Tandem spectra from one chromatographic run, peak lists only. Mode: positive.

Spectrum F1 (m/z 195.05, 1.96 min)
-----
134.0317 [100]
177.0545 [57]
145.0282 [52]
179.0292 [48]
133.0284 [33]
166.0579 [25]
138.0629 [18]
150.0629 [16]
135.0335 [12]
149.0597 [9]
180.0307 [9]
118.9248 [9]
107.0494 [8]
117.0335 [7]
137.0595 [7]
173.0195 [6]
163.0391 [6]
178.0257 [5]
178.0575 [5]
163.0753 [4]
165.0545 [4]
90.9480 [4]
-----

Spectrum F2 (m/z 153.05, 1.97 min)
-----
111.0444 [100]
125.0599 [94]
93.0339 [67]
65.0392 [19]
110.0365 [11]
143.0340 [8]
126.0632 [6]
112.0477 [6]
125.0237 [4]
94.0372 [4]
79.0181 [3]
123.0085 [2]
139.0391 [2]
107.0859 [2]
93.0701 [2]
111.0808 [2]
-----

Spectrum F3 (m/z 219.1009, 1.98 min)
-----
189.0905 [100]
219.1009 [54]
174.0671 [49]
201.0905 [39]
159.0801 [37]
131.0853 [30]
157.0645 [20]
175.0747 [19]
141.0695 [16]
129.0698 [16]
169.0641 [13]
186.0671 [12]
190.0939 [9]
158.0721 [9]
192.9618 [7]
150.9506 [7]
187.0748 [6]
131.0487 [6]
170.0721 [6]
134.9559 [6]
201.0543 [6]
191.1061 [6]
-----

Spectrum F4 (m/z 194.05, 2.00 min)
-----
194.0530 [100]
133.0285 [83]
178.0262 [35]
165.0547 [16]
137.0598 [15]
134.0318 [14]
149.0598 [10]
179.0295 [7]
177.0548 [3]
138.0633 [3]
166.0581 [3]
145.0283 [3]
161.0231 [2]
150.0632 [2]
-----

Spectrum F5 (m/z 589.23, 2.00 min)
-----
589.2255 [100]
572.3775 [59]
443.1665 [15]
397.1273 [11]
137.0600 [9]
151.0397 [3]
574.2058 [2]
211.0966 [2]
294.1701 [2]
175.0751 [2]
444.1666 [2]
181.0496 [2]
388.0223 [2]
89.9345 [1]
99.8700 [1]
186.9163 [1]
-----

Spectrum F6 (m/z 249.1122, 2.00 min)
-----
249.1116 [100]
159.0801 [78]
187.0749 [52]
204.0776 [36]
131.0853 [33]
189.0906 [27]
161.0957 [23]
231.1010 [22]
129.0697 [21]
157.0645 [18]
171.0800 [18]
216.0776 [11]
199.0746 [10]
143.0855 [9]
160.0835 [8]
145.0644 [7]
144.0568 [7]
221.1167 [7]
205.0842 [7]
188.0799 [7]
173.0591 [7]
203.0701 [6]
-----

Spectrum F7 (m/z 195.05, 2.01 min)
-----
134.0318 [100]
179.0295 [52]
177.0547 [51]
145.0285 [49]
133.0285 [32]
166.0580 [24]
138.0631 [20]
150.0631 [15]
135.0335 [10]
180.0311 [9]
149.0597 [8]
117.0337 [7]
137.0597 [6]
178.0261 [6]
118.9251 [5]
163.0394 [5]
173.0196 [5]
167.0594 [4]
178.0586 [4]
165.0549 [3]
-----

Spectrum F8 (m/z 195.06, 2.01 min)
-----
134.0319 [100]
177.0547 [53]
145.0284 [51]
179.0295 [48]
133.0285 [33]
166.0580 [22]
138.0631 [18]
150.0631 [14]
135.0336 [12]
180.0312 [9]
149.0598 [7]
117.0337 [7]
137.0598 [5]
163.0395 [5]
178.0261 [5]
173.0197 [5]
118.9251 [4]
167.0591 [4]
146.0320 [4]
165.0545 [3]
178.0579 [3]
162.0263 [3]
-----

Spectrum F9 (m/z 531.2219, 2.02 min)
-----
249.1116 [100]
187.0750 [12]
250.1151 [11]
167.0700 [9]
159.0801 [8]
189.0909 [5]
219.1010 [5]
231.1008 [4]
204.0775 [3]
221.1164 [3]
161.0960 [3]
131.0853 [2]
-----

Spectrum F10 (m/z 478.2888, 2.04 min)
-----
460.2778 [100]
478.2881 [25]
461.2809 [22]
317.0649 [7]
-----

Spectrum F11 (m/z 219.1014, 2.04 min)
-----
219.1017 [100]
189.0910 [65]
174.0676 [33]
201.0910 [28]
175.0754 [27]
159.0805 [23]
131.0856 [20]
157.0648 [13]
141.0698 [13]
129.0700 [9]
169.0646 [9]
186.0676 [8]
190.0946 [6]
158.0729 [6]
191.1065 [5]
170.0724 [4]
145.0644 [4]
187.0754 [4]
160.0517 [3]
131.0490 [3]
147.0806 [3]
91.0545 [3]
-----

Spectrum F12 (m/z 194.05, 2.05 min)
-----
194.0528 [100]
133.0284 [88]
178.0260 [37]
165.0546 [18]
137.0596 [16]
134.0317 [13]
149.0596 [12]
179.0294 [7]
177.0548 [5]
145.0283 [4]
166.0580 [4]
138.0628 [3]
161.0594 [2]
161.0225 [2]
150.0631 [2]
133.0643 [2]
-----

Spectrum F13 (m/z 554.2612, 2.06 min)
-----
219.1015 [100]
189.0910 [12]
71.0497 [11]
85.0289 [10]
220.1049 [7]
167.0701 [6]
137.0598 [5]
201.0912 [5]
129.0546 [3]
203.1067 [3]
159.0802 [2]
175.0751 [2]
151.0391 [2]
-----

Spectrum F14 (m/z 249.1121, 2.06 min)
-----
249.1116 [100]
159.0801 [73]
187.0750 [56]
131.0853 [34]
204.0777 [33]
189.0906 [27]
129.0697 [22]
231.1009 [21]
161.0957 [21]
157.0644 [16]
171.0800 [15]
216.0776 [12]
199.0749 [10]
143.0853 [9]
145.0644 [8]
188.0790 [7]
170.0719 [7]
173.0593 [7]
160.0831 [7]
221.1163 [7]
144.0567 [6]
205.0835 [6]
-----

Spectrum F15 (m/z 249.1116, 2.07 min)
-----
249.1121 [100]
159.0805 [93]
187.0754 [63]
131.0856 [45]
204.0781 [41]
189.0912 [35]
129.0701 [30]
161.0963 [28]
231.1016 [24]
157.0648 [23]
160.0838 [21]
171.0802 [21]
188.0790 [18]
219.1013 [18]
145.0649 [15]
205.0827 [15]
216.0782 [15]
143.0855 [13]
173.0597 [11]
107.0494 [11]
199.0750 [11]
170.0721 [11]
-----

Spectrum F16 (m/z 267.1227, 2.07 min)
-----
249.1121 [100]
187.0753 [41]
159.0803 [41]
64.0650 [38]
189.0914 [23]
73.0474 [20]
161.0962 [20]
131.0857 [18]
208.0912 [17]
204.0780 [17]
91.0578 [16]
193.0497 [15]
248.1069 [14]
219.1017 [13]
239.1463 [12]
231.1025 [12]
99.0447 [10]
144.9476 [7]
133.1012 [7]
119.0858 [7]
250.1155 [6]
157.0651 [6]
-----

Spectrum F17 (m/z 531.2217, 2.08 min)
-----
249.1121 [100]
187.0753 [13]
250.1155 [12]
159.0806 [8]
167.0701 [7]
219.1019 [6]
189.0910 [6]
231.1014 [4]
204.0782 [3]
221.1177 [3]
-----

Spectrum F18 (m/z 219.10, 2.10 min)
-----
189.0910 [100]
219.1015 [61]
174.0678 [46]
201.0911 [41]
159.0805 [30]
131.0856 [27]
175.0751 [21]
157.0647 [19]
141.0699 [16]
169.0648 [14]
156.0737 [13]
129.0699 [12]
186.0675 [11]
190.0942 [11]
158.0729 [7]
112.0476 [7]
111.0444 [6]
170.0727 [5]
191.1069 [5]
155.0704 [5]
202.0944 [4]
187.0753 [4]
-----

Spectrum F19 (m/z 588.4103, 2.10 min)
-----
588.4101 [100]
64.0252 [2]
-----

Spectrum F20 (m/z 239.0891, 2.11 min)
-----
239.0883 [100]
109.0649 [2]
193.0856 [2]
221.0796 [1]
105.0692 [1]
211.0741 [1]
81.0704 [1]
95.0858 [1]
83.0853 [1]
119.0853 [1]
123.0797 [1]
121.1015 [1]
67.0547 [1]
54.0199 [1]
-----

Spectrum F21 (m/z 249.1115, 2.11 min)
-----
249.1115 [100]
159.0801 [75]
187.0749 [55]
131.0852 [33]
204.0776 [32]
189.0905 [26]
129.0697 [23]
231.1010 [21]
161.0957 [21]
171.0798 [16]
157.0644 [15]
216.0774 [12]
199.0747 [9]
143.0852 [9]
64.0545 [9]
170.0721 [8]
221.1163 [8]
160.0832 [8]
173.0589 [7]
145.0647 [7]
188.0791 [6]
144.0565 [6]
-----

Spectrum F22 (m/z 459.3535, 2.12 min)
-----
114.0914 [100]
228.1589 [33]
341.2436 [17]
245.1856 [13]
227.1752 [10]
65.0189 [7]
115.0945 [6]
137.0594 [5]
358.2680 [5]
340.2589 [3]
229.1620 [2]
115.0753 [2]
209.1653 [2]
228.1792 [2]
-----

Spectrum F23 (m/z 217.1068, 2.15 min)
-----
155.0700 [100]
111.0442 [64]
173.0807 [44]
157.0107 [23]
217.1065 [23]
83.0496 [19]
101.0599 [13]
55.0549 [10]
199.1476 [9]
127.0753 [8]
156.0734 [8]
89.0601 [8]
129.0543 [6]
85.0653 [6]
87.0445 [5]
89.0239 [4]
112.0476 [4]
174.0843 [3]
64.9722 [3]
61.0111 [3]
113.0598 [3]
67.0547 [3]
-----

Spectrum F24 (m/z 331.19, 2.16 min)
-----
313.1793 [100]
225.1633 [41]
137.0595 [37]
151.0751 [37]
213.1270 [25]
227.1062 [24]
211.1114 [19]
314.1823 [15]
171.1165 [14]
183.1166 [13]
255.1012 [12]
189.0910 [12]
253.0860 [11]
163.0750 [10]
253.1220 [9]
195.0800 [9]
185.1321 [8]
157.0644 [8]
285.1119 [7]
225.0912 [7]
195.1169 [7]
114.0916 [7]
-----

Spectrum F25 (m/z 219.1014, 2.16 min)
-----
189.0907 [100]
219.1011 [54]
174.0673 [47]
201.0907 [39]
159.0803 [33]
175.0750 [30]
131.0854 [29]
141.0696 [17]
157.0645 [17]
169.0643 [15]
129.0697 [14]
186.0674 [11]
190.0943 [10]
158.0728 [7]
191.1064 [6]
131.0490 [6]
159.1165 [6]
191.0704 [5]
202.0941 [5]
170.0720 [4]
187.0742 [4]
201.0549 [4]
-----

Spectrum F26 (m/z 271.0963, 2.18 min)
-----
211.0752 [100]
165.0697 [88]
183.0803 [86]
271.0962 [31]
193.0629 [27]
153.0696 [25]
155.0854 [23]
114.0915 [22]
119.0493 [22]
212.0809 [22]
91.0546 [19]
181.0645 [19]
252.1593 [16]
239.0698 [16]
242.0932 [16]
137.0595 [15]
109.1014 [14]
228.0775 [14]
243.1009 [12]
221.0587 [11]
166.0731 [10]
184.0836 [9]
-----

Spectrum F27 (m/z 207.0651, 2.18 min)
-----
161.0595 [100]
207.0647 [69]
119.0492 [68]
147.0439 [61]
179.0700 [53]
175.0387 [44]
161.0958 [34]
189.0907 [30]
91.0545 [29]
164.0465 [26]
192.0414 [23]
151.0752 [21]
149.0960 [18]
189.1269 [14]
123.0805 [12]
161.1320 [11]
121.0648 [11]
162.0629 [8]
105.0700 [8]
119.0855 [8]
147.1167 [7]
147.0802 [7]
-----

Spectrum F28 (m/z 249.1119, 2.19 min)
-----
249.1118 [100]
159.0802 [77]
187.0751 [56]
131.0854 [37]
204.0777 [33]
189.0907 [29]
161.0957 [26]
129.0698 [25]
231.1013 [22]
171.0800 [21]
157.0646 [18]
216.0779 [13]
143.0853 [12]
175.0750 [11]
203.0698 [10]
145.0645 [10]
173.0594 [10]
205.0833 [9]
199.0745 [8]
188.0799 [8]
160.0836 [8]
221.1154 [8]
-----

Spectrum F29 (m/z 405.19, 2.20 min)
-----
167.0700 [100]
114.0914 [32]
193.0857 [15]
163.0751 [13]
161.0594 [10]
131.0490 [7]
107.0493 [7]
168.0734 [6]
133.0647 [6]
137.0596 [5]
151.0752 [5]
181.0856 [4]
209.1645 [4]
228.1591 [4]
219.1013 [3]
322.2481 [3]
96.0811 [3]
187.0749 [3]
179.0701 [3]
175.0751 [2]
105.0701 [2]
147.0436 [2]
-----

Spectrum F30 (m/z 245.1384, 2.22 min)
-----
97.1015 [100]
125.0962 [90]
83.0860 [32]
55.0549 [25]
107.0858 [23]
57.0342 [22]
189.1120 [19]
67.0549 [15]
171.1014 [13]
81.0703 [8]
245.1381 [8]
79.0547 [8]
135.0805 [7]
69.0341 [7]
126.0995 [6]
98.1047 [5]
93.0702 [5]
69.0705 [5]
153.0910 [4]
109.1013 [4]
143.1066 [3]
111.0807 [3]
-----

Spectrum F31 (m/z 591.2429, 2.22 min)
-----
573.3621 [100]
591.2363 [58]
574.3647 [19]
445.1824 [9]
190.0234 [7]
257.0998 [5]
153.0181 [5]
64.9372 [4]
335.0731 [4]
189.0521 [3]
-----

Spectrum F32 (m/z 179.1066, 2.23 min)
-----
179.1066 [100]
133.1012 [56]
107.0858 [31]
161.0961 [28]
93.0703 [11]
134.9561 [11]
105.0702 [10]
147.0440 [9]
150.9511 [7]
91.0546 [6]
121.0650 [6]
119.0494 [6]
119.0856 [5]
137.0596 [4]
123.0441 [4]
134.1044 [4]
135.1169 [3]
151.1119 [3]
123.1173 [3]
151.0753 [3]
109.1016 [3]
55.0186 [3]
-----

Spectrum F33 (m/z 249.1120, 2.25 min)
-----
249.1120 [100]
159.0804 [74]
187.0753 [54]
131.0855 [38]
204.0780 [32]
189.0908 [31]
231.1015 [25]
161.0959 [24]
129.0701 [23]
157.0647 [18]
171.0801 [18]
216.0778 [15]
199.0751 [12]
143.0854 [9]
145.0649 [8]
160.0833 [8]
170.0723 [7]
173.0595 [7]
221.1166 [7]
205.0847 [7]
144.0571 [7]
188.0805 [7]
-----

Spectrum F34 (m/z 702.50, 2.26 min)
-----
702.4962 [100]
64.2733 [2]
64.2771 [2]
-----

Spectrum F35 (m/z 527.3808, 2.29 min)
-----
114.0914 [100]
228.1590 [34]
115.0948 [11]
341.2411 [11]
229.1624 [8]
245.1855 [8]
227.1749 [8]
209.1646 [7]
96.0810 [6]
358.2696 [5]
342.2458 [5]
340.2587 [4]
132.1017 [4]
113.1075 [4]
322.2473 [3]
169.1331 [3]
454.3321 [3]
226.1907 [3]
246.1891 [3]
359.2737 [2]
-----

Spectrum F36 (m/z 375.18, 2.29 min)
-----
137.0595 [100]
167.0699 [49]
163.0750 [31]
131.0490 [17]
114.0914 [16]
151.0749 [8]
175.0751 [6]
107.0492 [6]
138.0626 [6]
193.0858 [6]
135.0803 [5]
133.0647 [5]
161.0592 [5]
103.0543 [4]
177.0904 [3]
164.0785 [3]
168.0732 [3]
187.0743 [3]
-----

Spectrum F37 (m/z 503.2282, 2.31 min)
-----
181.0858 [100]
137.0597 [63]
151.0753 [24]
167.0703 [11]
182.0891 [8]
111.0443 [7]
263.1277 [4]
138.0628 [3]
219.1010 [3]
163.0755 [3]
175.0752 [3]
201.0913 [3]
121.0649 [2]
233.1175 [2]
-----

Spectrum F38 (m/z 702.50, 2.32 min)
-----
702.4963 [100]
63.7864 [8]
63.7887 [2]
-----

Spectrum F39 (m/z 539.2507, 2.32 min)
-----
137.0596 [100]
181.0856 [78]
167.0701 [35]
151.0751 [30]
163.0751 [22]
219.1011 [18]
189.0906 [12]
114.0915 [11]
249.1127 [10]
175.0759 [10]
177.0910 [10]
182.0892 [9]
187.0751 [8]
107.0491 [4]
85.0285 [4]
153.0549 [4]
95.0493 [4]
168.0772 [4]
71.0496 [3]
131.0489 [3]
151.0384 [3]
179.0702 [3]
-----

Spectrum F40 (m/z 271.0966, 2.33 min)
-----
211.0753 [100]
183.0804 [93]
165.0699 [87]
271.0965 [30]
193.0635 [29]
153.0698 [26]
155.0855 [25]
119.0493 [23]
212.0815 [20]
91.0547 [19]
181.0647 [18]
242.0937 [16]
228.0781 [14]
221.0592 [14]
137.0596 [13]
239.0704 [13]
243.1014 [12]
184.0840 [11]
210.0672 [11]
207.0438 [10]
141.0697 [9]
182.0724 [9]
-----

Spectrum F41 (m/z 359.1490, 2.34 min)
-----
313.1070 [100]
253.0860 [82]
313.1436 [51]
327.1222 [46]
299.1264 [36]
121.0286 [35]
240.0778 [34]
283.0964 [33]
253.1222 [32]
181.0496 [31]
300.0994 [31]
137.0599 [31]
281.1169 [30]
114.0916 [24]
284.1027 [22]
167.0704 [21]
254.0917 [20]
153.0545 [19]
107.0495 [19]
249.0899 [19]
309.1119 [18]
163.0755 [18]
-----

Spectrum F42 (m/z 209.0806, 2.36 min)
-----
135.0440 [100]
55.0185 [20]
136.0473 [14]
177.0545 [14]
149.0596 [12]
191.0701 [9]
145.0283 [8]
121.0649 [7]
119.0492 [7]
100.0760 [5]
209.0808 [5]
131.0490 [4]
103.0544 [4]
72.0449 [3]
153.0545 [3]
107.0494 [3]
181.0858 [2]
93.0702 [2]
105.0338 [2]
163.0752 [2]
-----

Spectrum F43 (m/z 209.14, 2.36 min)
-----
135.0440 [100]
55.0185 [17]
136.0473 [16]
177.0545 [12]
209.1364 [11]
149.0596 [10]
191.0702 [8]
145.0283 [7]
119.0492 [7]
121.0649 [7]
100.0760 [6]
103.0544 [4]
131.0491 [3]
72.0449 [3]
153.0544 [3]
107.0495 [2]
163.0752 [2]
181.0860 [2]
93.0702 [2]
105.0336 [2]
-----

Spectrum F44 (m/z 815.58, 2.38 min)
-----
814.5770 [100]
815.5801 [91]
-----

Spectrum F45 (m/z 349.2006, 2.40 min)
-----
137.0596 [100]
177.1272 [89]
151.0753 [37]
83.0496 [34]
114.0914 [20]
191.1064 [18]
271.1691 [14]
137.0960 [13]
189.1274 [13]
289.1797 [13]
187.1118 [12]
109.0651 [12]
139.0752 [12]
313.1799 [11]
178.1313 [10]
253.1581 [10]
97.0651 [10]
121.0649 [8]
349.2006 [8]
179.1069 [8]
331.1912 [8]
107.0859 [8]
-----

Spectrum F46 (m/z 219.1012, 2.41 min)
-----
219.1013 [100]
175.0752 [27]
189.0908 [8]
174.0674 [7]
201.0909 [4]
159.0802 [4]
147.0804 [4]
131.0855 [3]
176.0788 [3]
91.0546 [3]
145.0648 [2]
117.0702 [2]
160.0516 [2]
141.0697 [2]
157.0644 [2]
173.0594 [2]
129.0701 [1]
201.0543 [1]
158.0726 [1]
115.0542 [1]
188.0832 [1]
159.1164 [1]
-----

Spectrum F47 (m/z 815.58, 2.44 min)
-----
815.5803 [100]
64.0769 [6]
64.0804 [1]
393.0078 [1]
-----

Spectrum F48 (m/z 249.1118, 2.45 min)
-----
249.1118 [100]
159.0802 [76]
187.0751 [56]
204.0778 [34]
189.0907 [31]
131.0854 [30]
161.0959 [25]
231.1012 [22]
129.0698 [21]
157.0646 [17]
171.0801 [15]
216.0779 [12]
232.1691 [10]
199.0750 [10]
160.0835 [9]
143.0854 [9]
145.0648 [9]
188.0793 [8]
173.0595 [7]
175.0751 [7]
170.0721 [7]
144.0569 [7]
-----

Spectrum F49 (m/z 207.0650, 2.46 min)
-----
119.0493 [100]
147.0440 [86]
175.0389 [70]
207.0649 [49]
91.0546 [36]
179.0701 [31]
135.0440 [30]
161.0596 [26]
164.0466 [22]
192.0415 [21]
151.0752 [14]
121.1013 [12]
149.0961 [9]
189.1272 [8]
123.0804 [7]
157.0395 [7]
126.0913 [7]
148.0472 [7]
161.0960 [6]
176.0425 [6]
120.0526 [6]
136.0518 [6]
-----

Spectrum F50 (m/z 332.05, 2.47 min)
-----
299.0182 [100]
316.0209 [53]
300.0217 [42]
332.0477 [23]
317.0243 [20]
271.0233 [18]
272.0267 [5]
301.0253 [4]
137.0596 [3]
253.0127 [3]
318.0260 [3]
300.9966 [2]
151.0751 [2]
283.9943 [2]
-----

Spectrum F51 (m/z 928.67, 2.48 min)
-----
928.6655 [100]
927.6626 [92]
-----

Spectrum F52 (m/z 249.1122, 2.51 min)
-----
249.1122 [100]
159.0806 [80]
187.0755 [59]
131.0857 [34]
204.0781 [32]
189.0912 [27]
231.1015 [23]
161.0961 [22]
129.0702 [19]
171.0805 [18]
157.0648 [16]
216.0780 [13]
63.8972 [12]
143.0854 [8]
199.0751 [8]
160.0839 [8]
170.0723 [8]
205.0844 [8]
145.0652 [8]
203.0703 [7]
188.0799 [7]
173.0597 [7]
-----

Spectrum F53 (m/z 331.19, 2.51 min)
-----
299.0188 [100]
316.0217 [52]
147.0805 [27]
211.1118 [22]
183.1168 [20]
300.0225 [17]
271.0237 [16]
213.1273 [12]
195.1172 [7]
317.0250 [7]
215.1070 [7]
83.0498 [6]
239.1791 [6]
313.1801 [6]
201.1275 [5]
197.0963 [5]
229.1218 [5]
137.0596 [5]
187.1117 [4]
212.1157 [4]
285.1857 [4]
171.1161 [4]
-----

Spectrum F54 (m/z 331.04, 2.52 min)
-----
299.0188 [100]
316.0215 [52]
147.0805 [51]
211.1118 [38]
183.1169 [31]
213.1276 [22]
271.0236 [15]
215.1069 [14]
300.0226 [13]
195.1171 [11]
197.0964 [10]
313.1795 [10]
239.1796 [10]
201.1274 [10]
187.1120 [9]
83.0497 [9]
285.1849 [7]
63.8856 [7]
249.1640 [7]
317.0248 [6]
229.1224 [6]
295.1694 [6]
-----

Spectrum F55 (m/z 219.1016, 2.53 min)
-----
189.0910 [100]
219.1014 [57]
174.0675 [45]
201.0910 [41]
159.0804 [30]
131.0856 [28]
175.0751 [20]
141.0699 [18]
157.0648 [17]
129.0699 [15]
169.0645 [15]
186.0674 [14]
190.0944 [12]
191.1063 [6]
158.0726 [6]
170.0724 [5]
187.0750 [5]
131.0493 [4]
202.0946 [4]
161.0961 [4]
105.0704 [4]
159.1165 [3]
-----

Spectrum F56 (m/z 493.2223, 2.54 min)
-----
137.0597 [100]
151.0754 [23]
163.0753 [16]
114.0916 [13]
227.1066 [12]
255.1013 [9]
131.0491 [7]
189.0911 [6]
195.0806 [6]
138.0632 [6]
253.0862 [6]
285.1114 [5]
175.0752 [5]
221.0598 [5]
149.0595 [4]
161.0599 [4]
119.0493 [4]
267.1018 [4]
331.0810 [4]
223.0757 [4]
133.0647 [3]
91.0547 [3]
-----

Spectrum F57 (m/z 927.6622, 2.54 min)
-----
927.6603 [100]
-----

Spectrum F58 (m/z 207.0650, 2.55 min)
-----
207.0648 [100]
119.0492 [42]
147.0438 [38]
179.0700 [35]
164.0464 [25]
151.0751 [20]
175.0387 [19]
192.0413 [18]
91.0545 [14]
161.0594 [10]
136.0516 [7]
135.0439 [5]
121.0646 [4]
174.0307 [4]
123.0442 [4]
161.0961 [4]
148.0490 [4]
189.0910 [3]
149.0595 [3]
180.0733 [3]
133.0646 [3]
123.0805 [3]
-----

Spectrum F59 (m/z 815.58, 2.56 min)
-----
815.5802 [100]
137.0602 [1]
473.7354 [1]
-----

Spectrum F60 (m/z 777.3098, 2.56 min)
-----
159.0415 [100]
397.1620 [60]
175.0364 [60]
777.3107 [30]
356.1222 [22]
384.1539 [14]
428.1794 [13]
565.2035 [9]
137.0597 [9]
581.2344 [9]
580.2266 [8]
411.1795 [7]
204.0757 [7]
398.1660 [6]
114.0915 [6]
427.1747 [6]
413.1574 [5]
220.0709 [5]
167.0702 [5]
160.0452 [4]
385.1576 [4]
429.1501 [4]
-----

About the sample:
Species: Euphorbiaceae
Acquired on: Q-Exactive Plus
Preparation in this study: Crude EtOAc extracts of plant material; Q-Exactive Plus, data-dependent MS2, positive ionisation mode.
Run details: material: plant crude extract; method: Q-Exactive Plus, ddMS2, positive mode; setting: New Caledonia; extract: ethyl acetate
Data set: New Caledonian Euphorbiaceae part1
Keywords: euphorbiaceae, new-caledonia
Accession: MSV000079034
